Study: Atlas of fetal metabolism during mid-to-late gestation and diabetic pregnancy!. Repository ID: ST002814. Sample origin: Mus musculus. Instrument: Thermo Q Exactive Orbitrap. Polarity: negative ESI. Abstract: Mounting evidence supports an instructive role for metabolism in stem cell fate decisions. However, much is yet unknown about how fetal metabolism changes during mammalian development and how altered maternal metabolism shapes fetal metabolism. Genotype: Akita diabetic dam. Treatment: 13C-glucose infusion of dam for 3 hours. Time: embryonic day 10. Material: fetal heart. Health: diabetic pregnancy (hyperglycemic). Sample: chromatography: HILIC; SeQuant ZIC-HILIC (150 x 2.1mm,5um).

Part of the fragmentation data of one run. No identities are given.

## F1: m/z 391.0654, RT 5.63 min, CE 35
199.0374 19
191.0192 14
147.0290 2
129.0605 1
129.0184 100
128.9816 1
111.0080 1
101.0233 3
99.0076 1
85.0284 12
83.0126 1
71.0126 3
67.0176 1
62.9629 3
57.0334 8

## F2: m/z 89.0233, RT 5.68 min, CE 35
74.9897 100
69.9849 13
59.0128 39
55.9771 11
53.8976 11

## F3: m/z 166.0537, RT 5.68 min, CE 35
166.0537 100
80.9640 3
79.9562 32
79.9357 1

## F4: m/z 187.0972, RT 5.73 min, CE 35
187.0970 34
169.0866 1
143.1067 2
143.0705 3
125.1370 1
125.0962 100
125.0594 2
123.0807 2
99.0804 3
97.0648 5
83.0491 1
81.0699 2
57.0335 1

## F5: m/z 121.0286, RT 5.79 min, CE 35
121.0285 100
108.0205 2
94.9918 3
93.0335 5
74.8935 2

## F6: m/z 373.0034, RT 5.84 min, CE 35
216.9659 2
199.0374 100
199.0067 2
198.9532 7
129.0184 6
85.0285 1
80.9734 4
62.9630 21
57.0335 1

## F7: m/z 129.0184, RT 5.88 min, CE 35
129.0185 7
99.0074 4
85.9974 3
85.0282 27
83.0127 3
68.9946 62
67.0177 100
58.9927 71
57.0334 46

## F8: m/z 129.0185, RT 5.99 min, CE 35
88.0393 100
87.0440 9
82.2725 3
78.2954 3
70.1788 3
69.5688 3
58.7953 3
57.4761 3
52.8161 3
51.3356 3

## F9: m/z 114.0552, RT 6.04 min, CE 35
114.0552 100
86.0235 1
66.0337 2

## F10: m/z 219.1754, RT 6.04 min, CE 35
219.2602 1
219.2204 1
219.2094 1
219.1755 100
219.1395 1
219.1360 1
219.0813 1

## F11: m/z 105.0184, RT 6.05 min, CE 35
105.0183 100
75.0076 14
72.9920 54
59.0127 9

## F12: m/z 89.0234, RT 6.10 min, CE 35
76.2236 12
75.5652 14
74.9896 100
62.3514 13
59.0127 26
51.4231 11

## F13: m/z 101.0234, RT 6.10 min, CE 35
101.0233 2
99.0671 2
99.0417 9
88.9759 2
83.0127 3
71.0127 3
67.9971 2
60.9920 57
59.0036 1
57.0334 3
56.9946 100
55.0177 2

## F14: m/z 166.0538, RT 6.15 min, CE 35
166.0537 100
80.9641 3
79.9764 1
79.9562 35

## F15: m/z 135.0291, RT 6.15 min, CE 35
135.0290 72
117.0184 9
89.0235 4
87.0075 1
75.0076 100
72.9920 14
71.0128 3
59.0127 3

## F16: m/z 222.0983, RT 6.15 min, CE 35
179.0558 1
179.0218 1
166.0536 1
160.0758 1
130.0499 9
101.0233 35
87.0077 6
84.0444 3
83.0128 6
73.0284 34
71.0127 12
60.9920 100
59.9842 9
59.0127 10
57.0334 9

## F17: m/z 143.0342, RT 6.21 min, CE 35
103.0501 9
101.0709 17
101.0598 58
101.0233 43
100.9843 18
99.0418 11
88.0393 57
83.0491 10
71.0127 18
60.9919 18
56.9946 100

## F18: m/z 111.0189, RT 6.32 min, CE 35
111.0191 100
108.3027 12
101.5270 10
97.7099 10
85.4461 10
67.0290 30
55.7533 8
52.2623 9

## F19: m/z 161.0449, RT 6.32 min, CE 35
119.0496 2
119.0244 2
103.0027 100
101.0233 2
96.9652 3
75.0076 2
72.9918 3
71.0126 4
59.0127 20
50.9931 1

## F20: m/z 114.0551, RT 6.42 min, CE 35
114.0551 100
102.9574 1
86.0236 1
70.0286 1
66.0336 2

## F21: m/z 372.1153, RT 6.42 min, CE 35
135.0703 2
135.0290 100
135.0078 2
134.9828 1
117.0183 3
89.0233 1
75.0076 15
72.9919 1

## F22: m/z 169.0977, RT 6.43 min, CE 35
169.0975 100
141.0780 4
125.0961 7
125.0599 26
125.0345 5
95.0239 12
78.9576 7
71.0125 4
66.9953 4

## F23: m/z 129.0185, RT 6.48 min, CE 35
88.0394 100
87.0441 49
85.0288 32
71.0500 11

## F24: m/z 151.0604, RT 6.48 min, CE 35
120.8561 100
77.0565 94
66.0085 94
59.9221 85

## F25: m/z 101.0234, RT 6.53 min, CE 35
99.0416 7
97.0208 2
73.0396 2
73.0282 1
71.0127 3
60.9919 54
59.0127 2
57.0334 2
56.9946 100
55.0178 2

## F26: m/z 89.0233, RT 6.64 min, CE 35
79.8144 10
75.9609 22
74.9897 100
62.6566 11
59.6290 10
59.0125 30
58.8544 10
56.0958 10

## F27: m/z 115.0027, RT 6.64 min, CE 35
115.0026 11
71.0490 2
71.0127 100
68.9946 2

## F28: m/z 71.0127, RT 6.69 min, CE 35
65.9392 92
54.7167 99
54.1062 100
52.5832 84

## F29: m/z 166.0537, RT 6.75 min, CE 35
166.0537 100
122.9861 1
122.0716 2
107.0477 1
80.9640 3
79.9767 1
79.9562 34
76.0110 1
75.0075 1

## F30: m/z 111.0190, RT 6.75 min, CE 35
111.0194 18
83.0128 3
80.9640 100
76.4136 4
60.7402 3
59.5593 3

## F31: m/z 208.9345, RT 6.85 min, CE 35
180.0371 6
173.1972 7
173.0952 8
173.0814 9
172.9577 70
172.9256 7
160.9083 7
154.9468 100
119.0341 10
101.0233 35
92.9270 35
89.0234 37
87.0079 19
80.9158 49
72.9922 30
71.0129 25
67.9465 5
59.0126 46

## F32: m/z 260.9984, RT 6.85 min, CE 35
80.9157 62
80.8945 1
78.9178 100
78.8973 2

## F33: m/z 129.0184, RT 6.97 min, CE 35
94.9245 14
94.0202 12
92.9270 11
88.0393 15
87.0440 100
85.0284 15
58.0383 10
54.0488 8

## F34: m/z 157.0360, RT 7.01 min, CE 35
157.0360 7
140.0094 7
129.0554 2
114.0299 86
113.0598 7
97.0274 1
97.0032 100
96.9762 1
96.9684 2
95.0493 1
85.0396 39
71.0240 9
59.0239 3

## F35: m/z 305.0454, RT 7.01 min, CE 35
284.2310 3
196.0639 6
182.0657 3
166.0547 7
144.0475 4
143.0451 24
128.0342 13
125.0347 3
124.0378 3
118.0505 5
105.9301 3
99.0554 5
94.9240 100
92.9273 10
80.9157 5
74.0238 10
56.9450 2

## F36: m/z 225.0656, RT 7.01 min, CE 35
140.0710 100
111.9399 21
78.9579 27
74.0237 31
60.0008 19

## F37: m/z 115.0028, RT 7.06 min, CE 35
115.0027 10
71.0127 100

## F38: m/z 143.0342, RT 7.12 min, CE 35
115.0029 51
112.9873 5
102.9653 5
101.0601 31
87.0078 25
86.9024 5
83.0490 19
75.0291 4
71.0127 100
60.0828 4
56.9947 26
55.9620 4

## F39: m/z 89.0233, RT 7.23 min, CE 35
75.9610 23
74.9896 100
73.0194 37
72.9919 47
64.9182 15
61.0193 24
60.0159 38
59.0126 38
50.0644 14

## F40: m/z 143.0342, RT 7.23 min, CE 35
128.0339 6
127.0504 16
125.0344 4
115.0028 43
112.9870 5
101.0599 27
98.9415 4
87.0075 25
84.0443 4
83.0489 13
74.9630 4
71.0127 100
59.0125 6
56.9946 33
